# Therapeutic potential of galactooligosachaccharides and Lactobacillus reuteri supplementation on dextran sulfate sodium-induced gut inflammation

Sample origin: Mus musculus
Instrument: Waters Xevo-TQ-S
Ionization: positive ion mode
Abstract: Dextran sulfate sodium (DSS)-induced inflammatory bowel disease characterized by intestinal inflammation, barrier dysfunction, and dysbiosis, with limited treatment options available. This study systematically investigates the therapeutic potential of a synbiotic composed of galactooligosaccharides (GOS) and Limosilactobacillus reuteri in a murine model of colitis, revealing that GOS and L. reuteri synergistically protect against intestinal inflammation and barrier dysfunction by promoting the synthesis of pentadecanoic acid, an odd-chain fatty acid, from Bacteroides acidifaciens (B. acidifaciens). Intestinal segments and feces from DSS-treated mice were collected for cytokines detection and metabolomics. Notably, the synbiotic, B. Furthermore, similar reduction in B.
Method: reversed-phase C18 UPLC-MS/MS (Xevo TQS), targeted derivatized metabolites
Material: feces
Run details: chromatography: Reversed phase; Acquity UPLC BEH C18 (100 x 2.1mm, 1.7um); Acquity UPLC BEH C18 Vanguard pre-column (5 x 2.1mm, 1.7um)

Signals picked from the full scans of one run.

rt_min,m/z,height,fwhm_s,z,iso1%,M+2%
4.72,432.010,9.5e3,2,-,-,-
4.74,131.900,1.1e4,1,-,-,-
4.76,432.010,2.4e5,2,-,-,-
4.77,131.900,1.3e4,3,-,-,-
4.78,493.100,9.1e4,3,-,-,-
4.78,481.100,1.9e4,5,-,-,-
4.79,345.000,1.7e6,3,-,-,-
4.83,340.000,1.2e6,3,-,-,-
4.86,432.010,2.7e4,4,-,-,-
4.94,432.010,2.4e5,2,-,-,-
4.95,402.001,4.2e5,3,-,-,-
4.98,481.100,3.3e4,5,-,-,-
4.98,131.900,1.2e4,3,-,-,-
5.01,345.000,1.1e5,5,-,-,-
5.01,432.010,2.4e4,5,-,-,-
5.02,532.200,8.2e5,3,-,-,-
5.07,340.000,1.4e4,4,-,-,-
5.07,493.100,1.4e4,2,-,-,-
5.11,432.010,1.4e5,2,-,-,-
5.11,402.001,5.4e4,4,-,-,-
5.14,432.010,1.4e5,2,-,-,-
5.15,340.000,1.7e4,2,-,-,-
5.17,532.200,2.7e5,3,-,-,-
5.17,432.010,1.6e5,2,-,-,-
5.20,131.900,1.4e4,2,-,-,-
5.20,432.010,1.7e5,2,-,-,-
5.25,340.000,7.7e3,3,-,-,-
